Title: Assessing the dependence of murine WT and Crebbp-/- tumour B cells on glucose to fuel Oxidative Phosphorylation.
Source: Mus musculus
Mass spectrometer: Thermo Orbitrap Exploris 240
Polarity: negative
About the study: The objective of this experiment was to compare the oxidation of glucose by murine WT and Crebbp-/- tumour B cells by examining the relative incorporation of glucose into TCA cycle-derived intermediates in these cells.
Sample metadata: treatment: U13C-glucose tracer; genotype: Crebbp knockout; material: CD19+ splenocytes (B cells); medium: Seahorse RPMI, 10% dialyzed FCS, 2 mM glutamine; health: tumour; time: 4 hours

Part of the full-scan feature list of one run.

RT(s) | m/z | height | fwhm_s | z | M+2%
500 | 116.929 | 3.0e5 | 3 | - | -
500 | 103.999 | 2.6e5 | 146 | - | -
500 | 172.958 | 2.3e5 | 6 | - | -
500 | 118.952 | 3.8e4 | 7 | - | -
500 | 238.016 | 3.6e4 | 6 | - | -
501 | 135.040 | 6.7e5 | 4 | - | -
501 | 280.036 | 4.5e5 | 6 | - | -
501 | 548.191 | 3.9e5 | 6 | 1 | -
501 | 427.125 | 3.3e5 | 6 | 1 | -
501 | 349.120 | 3.1e5 | 8 | 1 | -
501 | 449.107 | 2.1e5 | 6 | - | -
501 | 576.213 | 1.5e5 | 6 | - | -
501 | 168.043 | 1.5e5 | 8 | - | -
501 | 365.125 | 1.4e5 | 6 | - | -
501 | 301.065 | 1.3e5 | 19 | - | -
501 | 461.113 | 1.2e5 | 6 | - | -
501 | 180.952 | 7.0e4 | 7 | - | -
501 | 644.179 | 6.1e4 | 6 | - | -
501 | 570.173 | 5.7e4 | 4 | - | -
501 | 632.173 | 5.1e4 | 5 | - | -
501 | 443.102 | 4.7e4 | 5 | - | -
501 | 98.974 | 4.3e4 | 9 | - | -
502 | 122.985 | 2.0e5 | 9 | - | -
502 | 681.228 | 2.0e5 | 6 | 1 | -
502 | 95.962 | 1.3e5 | 9 | - | -
502 | 152.012 | 9.9e4 | 8 | - | -
502 | 645.215 | 7.3e4 | 7 | - | -
502 | 731.257 | 7.2e4 | 4 | - | -
502 | 864.295 | 4.7e4 | 4 | - | -
503 | 337.078 | 3.4e5 | 14 | 1 | 9
503 | 520.144 | 1.9e5 | 6 | 1 | -
503 | 703.211 | 7.5e4 | 5 | - | -
503 | 548.166 | 5.3e4 | 18 | - | -
503 | 667.198 | 4.5e4 | 5 | - | -
503 | 90.047 | 4.3e4 | 5 | - | -
503 | 301.023 | 3.7e4 | 58 | - | -
504 | 115.004 | 5.2e5 | 84 | - | -
504 | 709.250 | 1.4e5 | 7 | 1 | -
504 | 814.266 | 1.2e5 | 6 | 1 | -
504 | 175.044 | 7.0e4 | 9 | - | -
504 | 836.248 | 5.9e4 | 6 | - | -
504 | 423.030 | 5.9e4 | 10 | - | -
505 | 631.200 | 4.5e5 | 6 | 1 | 19
505 | 653.182 | 1.9e5 | 6 | 1 | 19
505 | 842.288 | 7.6e4 | 7 | - | -
505 | 764.237 | 6.2e4 | 6 | - | -
505 | 864.269 | 5.4e4 | 6 | - | -
505 | 492.097 | 4.5e4 | 12 | - | -
506 | 448.134 | 3.5e5 | 7 | 1 | 15
506 | 470.116 | 2.0e5 | 8 | 1 | 24
506 | 393.073 | 1.1e5 | 9 | - | -
506 | 786.221 | 8.0e4 | 7 | - | -
506 | 413.073 | 6.1e4 | 6 | - | -
506 | 808.202 | 5.7e4 | 6 | - | -
506 | 87.020 | 5.2e4 | 116 | - | -
506 | 486.080 | 4.5e4 | 9 | - | -
506 | 451.144 | 3.9e4 | 5 | - | -
506 | 603.154 | 3.8e4 | 6 | - | -
506 | 195.033 | 3.7e4 | 30 | - | -
506 | 156.030 | 3.6e4 | 31 | - | -
507 | 71.014 | 2.1e5 | 132 | - | -
507 | 526.184 | 1.6e5 | 11 | 1 | -
507 | 681.204 | 1.4e5 | 7 | 1 | 26
507 | 625.136 | 1.2e5 | 7 | 1 | -
507 | 659.222 | 1.1e5 | 6 | 1 | -
507 | 265.068 | 9.5e4 | 8 | - | -
507 | 619.118 | 9.1e4 | 6 | 1 | -
507 | 603.140 | 3.7e4 | 7 | - | -
508 | 115.004 | 5.6e5 | 15 | 1 | -
508 | 290.060 | 2.2e5 | 8 | 1 | -
508 | 114.020 | 2.2e5 | 16 | - | -
508 | 236.004 | 5.1e4 | 9 | - | -
508 | 470.103 | 4.9e4 | 8 | - | -
508 | 737.272 | 4.5e4 | 11 | - | -
509 | 303.024 | 1.5e5 | 7 | - | -
509 | 436.052 | 1.5e5 | 6 | 1 | 25
509 | 303.015 | 1.3e5 | 9 | - | -
509 | 251.989 | 5.4e4 | 9 | - | -
509 | 420.074 | 5.2e4 | 6 | - | -
510 | 116.929 | 4.7e5 | 5 | - | -
510 | 186.104 | 3.7e5 | 59 | - | -
510 | 231.955 | 3.1e5 | 6 | - | -
510 | 272.883 | 2.0e5 | 5 | - | -
510 | 442.069 | 2.0e5 | 7 | 1 | 30
510 | 143.976 | 1.8e5 | 5 | - | -
510 | 498.137 | 1.6e5 | 8 | 1 | 17
510 | 458.034 | 6.1e4 | 6 | - | -
510 | 324.997 | 4.8e4 | 9 | - | -
510 | 309.019 | 4.5e4 | 9 | - | -
510 | 169.986 | 4.3e4 | 15 | - | -
510 | 346.128 | 3.6e4 | 8 | - | -
511 | 154.012 | 3.2e5 | 15 | 1 | 7
511 | 309.032 | 1.5e5 | 9 | 1 | -
511 | 187.988 | 1.4e5 | 15 | - | -
511 | 554.206 | 8.0e4 | 10 | 1 | -
512 | 520.119 | 7.9e4 | 10 | - | -
512 | 172.010 | 6.8e4 | 13 | - | -
512 | 181.014 | 4.8e4 | 56 | - | -
512 | 331.014 | 4.1e4 | 9 | - | -
512 | 467.163 | 4.0e4 | 5 | - | -
512 | 461.096 | 3.9e4 | 8 | - | -
512 | 165.019 | 4.4e5 | 38 | - | -
512 | 334.126 | 4.3e5 | 8 | 1 | -
513 | 305.995 | 2.0e5 | 11 | - | -
513 | 365.100 | 1.9e5 | 12 | 1 | -
513 | 194.005 | 1.3e5 | 13 | - | -
513 | 227.980 | 5.4e4 | 11 | - | -
513 | 359.060 | 4.0e4 | 8 | - | -
514 | 383.973 | 1.2e5 | 13 | - | -
514 | 173.009 | 8.5e4 | 7 | - | -
514 | 166.051 | 6.6e4 | 6 | - | -
514 | 321.074 | 3.8e4 | 10 | - | -
515 | 146.046 | 4.8e5 | 15 | - | -
515 | 343.056 | 5.1e4 | 16 | - | -
515 | 259.976 | 4.6e4 | 12 | - | -
516 | 170.997 | 7.1e5 | 15 | - | -
516 | 357.134 | 3.6e4 | 9 | - | -
517 | 267.049 | 4.9e4 | 8 | - | -
517 | 159.030 | 4.0e4 | 67 | - | -
518 | 76.970 | 4.1e5 | 138 | - | -
518 | 96.977 | 1.4e5 | 132 | - | -
518 | 276.932 | 8.4e4 | 26 | - | -
519 | 116.929 | 5.2e5 | 7 | - | -
519 | 95.980 | 2.0e5 | 136 | - | -
519 | 177.040 | 4.3e4 | 43 | - | -
520 | 171.006 | 8.1e4 | 8 | - | -
520 | 461.160 | 4.1e4 | 42 | - | -
521 | 195.906 | 7.1e5 | 5 | 1 | -
521 | 272.883 | 6.4e5 | 8 | - | -
521 | 117.929 | 2.1e5 | 4 | - | -
521 | 192.911 | 2.1e5 | 8 | - | -
521 | 273.883 | 1.4e5 | 4 | - | -
521 | 196.903 | 1.1e5 | 4 | - | -
521 | 350.860 | 9.7e4 | 5 | - | -
521 | 114.934 | 9.0e4 | 6 | - | -
521 | 558.064 | 8.2e4 | 9 | - | -
521 | 274.881 | 5.3e4 | 5 | - | -
521 | 370.869 | 3.6e4 | 7 | - | -
522 | 100.986 | 1.2e5 | 49 | - | -
522 | 235.954 | 1.0e5 | 26 | - | -
522 | 487.100 | 7.5e4 | 8 | - | -
522 | 355.098 | 6.9e4 | 24 | - | -
522 | 563.081 | 5.3e4 | 9 | - | -
523 | 166.015 | 4.6e5 | 8 | 1 | -
523 | 198.954 | 8.7e4 | 31 | - | -
523 | 310.902 | 7.0e4 | 21 | - | -
523 | 298.914 | 4.9e4 | 25 | - | -
524 | 122.025 | 2.0e5 | 10 | - | -
524 | 174.955 | 1.6e5 | 20 | - | -
524 | 229.083 | 8.6e4 | 9 | - | -
524 | 312.011 | 6.8e4 | 23 | - | -
524 | 155.947 | 5.2e4 | 16 | - | -
524 | 80.012 | 4.1e4 | 90 | - | -
524 | 250.948 | 3.6e4 | 27 | - | -
525 | 170.997 | 7.1e5 | 7 | - | -
525 | 154.947 | 4.5e5 | 20 | - | -
525 | 232.925 | 3.8e5 | 20 | - | -
525 | 206.047 | 2.6e5 | 26 | 1 | -
525 | 173.957 | 2.5e5 | 21 | - | -
525 | 233.924 | 6.2e4 | 18 | - | -
525 | 118.051 | 5.9e4 | 23 | - | -
525 | 74.994 | 5.7e4 | 36 | - | -
525 | 240.023 | 5.6e4 | 25 | - | -
525 | 188.939 | 4.3e4 | 22 | - | -
525 | 288.058 | 3.9e4 | 24 | - | -
525 | 286.014 | 3.6e4 | 25 | - | -
525 | 234.921 | 3.6e4 | 21 | - | -
526 | 169.098 | 4.1e5 | 29 | 1 | -
526 | 328.045 | 3.0e5 | 10 | - | -
526 | 429.058 | 1.9e5 | 8 | 1 | -
526 | 208.935 | 1.1e5 | 22 | - | -
526 | 292.891 | 5.9e4 | 18 | - | -
526 | 162.960 | 5.8e4 | 23 | - | -
526 | 154.062 | 4.5e4 | 23 | - | -
526 | 350.027 | 3.7e4 | 8 | - | -
526 | 434.075 | 3.6e4 | 8 | - | -
526 | 444.199 | 3.6e4 | 21 | - | -
527 | 323.029 | 3.6e5 | 9 | 1 | 13
527 | 343.063 | 1.3e5 | 20 | - | -
527 | 134.047 | 1.2e5 | 22 | - | -
527 | 377.142 | 1.2e5 | 27 | - | -
527 | 250.037 | 8.7e4 | 26 | - | -
527 | 272.019 | 8.2e4 | 23 | - | -
527 | 258.921 | 6.5e4 | 26 | - | -
527 | 313.931 | 5.9e4 | 24 | - | -
527 | 268.071 | 5.3e4 | 26 | - | -
527 | 210.932 | 4.3e4 | 22 | - | -
527 | 345.010 | 4.2e4 | 9 | - | -
527 | 353.149 | 3.6e4 | 19 | - | -
528 | 90.971 | 2.5e5 | 40 | - | -
528 | 253.050 | 1.7e5 | 7 | - | -
528 | 203.067 | 7.2e4 | 14 | - | -
528 | 171.041 | 4.3e4 | 10 | - | -
528 | 228.932 | 4.3e4 | 23 | - | -
528 | 174.962 | 3.8e4 | 20 | - | -
529 | 299.066 | 1.2e5 | 8 | - | -
529 | 165.058 | 9.8e4 | 18 | - | -
529 | 411.089 | 6.5e4 | 17 | - | -
529 | 258.038 | 6.3e4 | 7 | - | -
529 | 290.029 | 5.7e4 | 24 | - | -
529 | 329.049 | 3.9e4 | 8 | - | -
529 | 300.070 | 4.4e4 | 7 | - | -
530 | 318.061 | 1.2e5 | 9 | 1 | -
530 | 628.057 | 9.2e4 | 9 | - | -
530 | 222.915 | 8.2e4 | 22 | - | -
530 | 122.968 | 7.1e4 | 24 | - | -
530 | 406.902 | 6.5e4 | 22 | - | -
530 | 260.999 | 5.5e4 | 10 | - | -
530 | 302.533 | 4.6e4 | 8 | - | -
530 | 315.051 | 3.9e4 | 8 | - | -
531 | 617.111 | 6.6e5 | 8 | 1 | 15
531 | 239.017 | 5.2e5 | 10 | - | -
531 | 606.074 | 5.2e5 | 8 | 1 | 15
531 | 609.085 | 1.2e5 | 10 | 1 | -
531 | 634.077 | 1.2e5 | 9 | 1 | 36
531 | 616.108 | 1.2e5 | 9 | - | -
531 | 639.093 | 1.0e5 | 9 | - | -
531 | 251.004 | 8.9e4 | 7 | - | -
531 | 580.258 | 6.8e4 | 35 | - | -
531 | 210.029 | 5.5e4 | 7 | - | -
531 | 650.039 | 3.7e4 | 7 | - | -
532 | 611.091 | 3.8e5 | 8 | - | -
532 | 156.943 | 8.9e4 | 25 | - | -
532 | 305.544 | 6.4e4 | 8 | - | -
532 | 633.073 | 5.6e4 | 9 | - | -
532 | 308.052 | 5.4e4 | 7 | - | -
532 | 232.011 | 3.9e4 | 6 | - | -
532 | 328.925 | 3.9e4 | 27 | - | -
533 | 249.978 | 7.2e4 | 8 | - | -
533 | 327.955 | 5.2e4 | 7 | - | -
533 | 241.012 | 4.6e4 | 9 | - | -
533 | 328.982 | 4.2e4 | 13 | - | -
534 | 139.007 | 2.8e5 | 38 | - | -
534 | 336.898 | 8.8e4 | 25 | - | -
534 | 78.919 | 3.7e4 | 35 | - | -
535 | 249.048 | 5.5e4 | 7 | - | -
535 | 243.028 | 5.4e4 | 8 | - | -
535 | 266.038 | 4.4e4 | 25 | - | -
535 | 312.972 | 4.0e4 | 29 | - | -
535 | 261.016 | 3.9e4 | 5 | - | -
536 | 239.034 | 3.7e5 | 7 | - | -
536 | 659.093 | 8.6e4 | 7 | - | -
536 | 469.986 | 8.0e4 | 7 | - | -
536 | 642.127 | 5.8e4 | 7 | - | -
536 | 475.003 | 3.7e4 | 7 | - | -
537 | 448.004 | 3.5e5 | 7 | 1 | 9
537 | 453.021 | 1.5e5 | 8 | 1 | -
537 | 350.860 | 1.2e5 | 4 | - | -
537 | 637.110 | 1.2e5 | 7 | 1 | -
537 | 429.032 | 1.0e5 | 16 | - | -
537 | 196.903 | 7.0e4 | 12 | - | -
537 | 463.969 | 3.9e4 | 9 | - | -
538 | 272.883 | 6.7e5 | 4 | - | -
538 | 195.906 | 5.8e5 | 4 | - | -
538 | 192.911 | 2.1e5 | 6 | - | -
538 | 117.929 | 1.9e5 | 7 | - | -
538 | 273.883 | 1.4e5 | 7 | - | -
538 | 503.999 | 1.1e5 | 12 | - | -
538 | 106.041 | 1.1e5 | 5 | - | -
538 | 114.934 | 8.2e4 | 6 | - | -
538 | 244.939 | 6.1e4 | 6 | - | -
538 | 471.019 | 4.6e4 | 7 | - | -
539 | 430.036 | 1.5e5 | 15 | - | -
539 | 466.002 | 7.1e4 | 12 | - | -
539 | 509.016 | 5.7e4 | 8 | - | -
539 | 200.033 | 5.2e4 | 7 | - | -
539 | 185.076 | 4.4e4 | 7 | - | -
540 | 78.959 | 7.3e5 | 4 | - | -
540 | 329.055 | 1.3e5 | 7 | - | -
540 | 589.023 | 1.2e5 | 6 | - | -
540 | 201.986 | 1.2e5 | 6 | - | -
540 | 148.024 | 9.2e4 | 7 | - | -
540 | 536.082 | 4.6e4 | 5 | - | -
540 | 351.037 | 4.4e4 | 5 | - | -
540 | 267.958 | 3.9e4 | 5 | - | -
541 | 179.056 | 3.5e5 | 7 | - | -
541 | 391.954 | 8.6e4 | 6 | - | -
541 | 567.041 | 7.6e4 | 6 | - | -
541 | 361.007 | 7.4e4 | 6 | - | -
541 | 324.995 | 6.8e4 | 6 | - | -
541 | 235.962 | 6.5e4 | 6 | - | -
541 | 373.081 | 5.4e4 | 8 | - | -
541 | 594.040 | 5.4e4 | 6 | - | -
541 | 340.960 | 5.2e4 | 6 | - | -
541 | 380.990 | 5.2e4 | 6 | - | -
541 | 346.977 | 5.1e4 | 4 | - | -
541 | 263.942 | 4.5e4 | 6 | - | -
541 | 180.004 | 3.8e4 | 6 | - | -
541 | 399.940 | 3.7e4 | 6 | - | -
541 | 223.994 | 3.6e4 | 6 | - | -
541 | 321.963 | 3.6e4 | 6 | - | -
542 | 161.994 | 1.6e5 | 8 | - | -
542 | 514.100 | 1.4e5 | 6 | - | -
542 | 318.978 | 1.2e5 | 6 | - | -
542 | 195.969 | 9.5e4 | 7 | - | -
542 | 708.061 | 9.5e4 | 6 | - | -
542 | 260.089 | 9.1e4 | 9 | - | -
542 | 241.960 | 5.9e4 | 6 | - | -
542 | 730.044 | 5.9e4 | 5 | - | -
542 | 323.078 | 4.3e4 | 7 | - | -
542 | 481.979 | 4.0e4 | 8 | - | -
542 | 281.953 | 3.8e4 | 6 | - | -
542 | 572.058 | 3.6e4 | 6 | - | -
543 | 217.989 | 6.3e5 | 6 | - | -
543 | 444.032 | 6.2e5 | 6 | 1 | -
543 | 585.051 | 2.4e5 | 5 | - | -
543 | 492.119 | 1.7e5 | 6 | - | -
543 | 466.014 | 1.6e5 | 6 | - | -
543 | 320.075 | 1.1e5 | 6 | - | -
543 | 459.997 | 1.1e5 | 6 | - | -
543 | 607.033 | 1.1e5 | 5 | - | -
543 | 464.006 | 9.7e4 | 5 | - | -
543 | 655.120 | 7.9e4 | 5 | - | -
543 | 748.053 | 7.2e4 | 4 | - | -
543 | 373.944 | 7.1e4 | 6 | - | -
543 | 179.992 | 6.7e4 | 7 | - | -
543 | 849.080 | 6.3e4 | 4 | - | -
543 | 601.015 | 5.9e4 | 4 | - | -
543 | 318.987 | 5.8e4 | 6 | - | -
543 | 103.004 | 5.6e4 | 15 | - | -
543 | 796.141 | 5.4e4 | 4 | - | -
543 | 296.966 | 5.2e4 | 5 | - | -
543 | 352.057 | 5.0e4 | 7 | - | -
543 | 460.006 | 4.8e4 | 4 | - | -
543 | 713.077 | 4.7e4 | 6 | - | -
543 | 444.971 | 4.1e4 | 5 | - | -
543 | 295.966 | 4.6e5 | 6 | - | -
543 | 340.998 | 4.1e5 | 6 | - | -
543 | 422.050 | 3.4e5 | 5 | - | -
543 | 704.088 | 3.2e5 | 5 | - | -
543 | 195.906 | 3.1e5 | 5 | - | -
543 | 563.069 | 2.4e5 | 5 | - | -
543 | 239.937 | 2.3e5 | 4 | - | -
543 | 845.108 | 1.8e5 | 4 | - | -
543 | 726.071 | 1.7e5 | 5 | - | -
543 | 633.138 | 1.2e5 | 6 | - | -
543 | 867.091 | 9.1e4 | 4 | - | -
543 | 313.977 | 7.6e4 | 6 | - | -
543 | 774.157 | 7.1e4 | 5 | - | -
543 | 485.988 | 4.7e4 | 4 | - | -
543 | 355.933 | 4.4e4 | 6 | - | -
543 | 297.963 | 3.9e4 | 5 | - | -
544 | 661.046 | 2.1e5 | 4 | - | -
544 | 802.065 | 1.6e5 | 4 | - | -
544 | 683.028 | 9.0e4 | 4 | - | -
544 | 201.052 | 3.8e4 | 5 | - | -
545 | 297.956 | 3.8e5 | 4 | - | -
545 | 259.971 | 3.4e5 | 4 | - | -
545 | 400.990 | 3.2e5 | 4 | - | -
545 | 219.978 | 2.7e5 | 9 | - | -
545 | 379.008 | 2.3e5 | 4 | - | -
545 | 135.030 | 2.2e5 | 6 | - | -
545 | 333.059 | 1.7e5 | 4 | - | -
545 | 252.924 | 1.6e5 | 4 | - | -
545 | 542.009 | 1.6e5 | 4 | - | -
545 | 520.027 | 1.4e5 | 3 | - | -
545 | 234.914 | 1.3e5 | 5 | - | -
545 | 449.076 | 8.0e4 | 4 | - | -
545 | 399.046 | 6.7e4 | 7 | - | -
545 | 275.936 | 5.8e4 | 6 | - | -
545 | 204.051 | 4.5e4 | 6 | - | -
546 | 335.966 | 4.2e5 | 6 | - | -
546 | 357.947 | 2.9e5 | 4 | - | -
546 | 574.962 | 2.8e5 | 3 | - | -
546 | 377.922 | 1.1e5 | 3 | - | -
547 | 197.895 | 6.2e5 | 8 | 1 | -
547 | 672.939 | 4.7e5 | 4 | - | -
547 | 178.884 | 4.2e5 | 6 | - | -
547 | 523.999 | 2.6e5 | 9 | - | -
547 | 555.865 | 2.0e5 | 5 | - | -
547 | 198.893 | 2.0e5 | 11 | - | -
547 | 651.879 | 1.8e5 | 3 | - | -
547 | 653.842 | 1.5e5 | 6 | - | -
547 | 529.016 | 1.1e5 | 7 | - | -
547 | 96.960 | 1.1e5 | 6 | - | -
547 | 140.035 | 5.7e4 | 14 | - | -
547 | 195.997 | 3.7e4 | 19 | - | -
548 | 727.873 | 6.0e5 | 6 | - | -
548 | 433.942 | 5.7e5 | 6 | - | -
548 | 825.850 | 3.0e5 | 4 | - | -
548 | 194.997 | 2.5e5 | 242 | - | -
548 | 776.862 | 1.8e5 | 3 | - | -
548 | 621.976 | 8.8e4 | 10 | - | -
548 | 288.997 | 4.0e4 | 4 | - | -
549 | 804.329 | 2.7e5 | 6 | - | -
549 | 755.341 | 2.2e5 | 4 | - | -
549 | 74.025 | 1.9e5 | 4 | - | -
549 | 78.957 | 1.4e5 | 6 | - | -
549 | 612.801 | 8.2e4 | 9 | - | -
549 | 194.936 | 6.7e4 | 7 | - | -
549 | 766.331 | 6.2e4 | 6 | - | -
550 | 194.940 | 4.9e5 | 6 | - | -
550 | 292.912 | 1.9e5 | 4 | - | -
550 | 166.994 | 9.9e4 | 6 | - | -
550 | 73.231 | 8.1e4 | 4 | - | -
550 | 642.092 | 5.3e4 | 60 | - | -
551 | 514.827 | 1.7e5 | 26 | - | -
551 | 693.344 | 1.3e5 | 7 | - | -
551 | 294.872 | 1.2e5 | 7 | - | -
551 | 97.976 | 7.7e4 | 9 | - | -
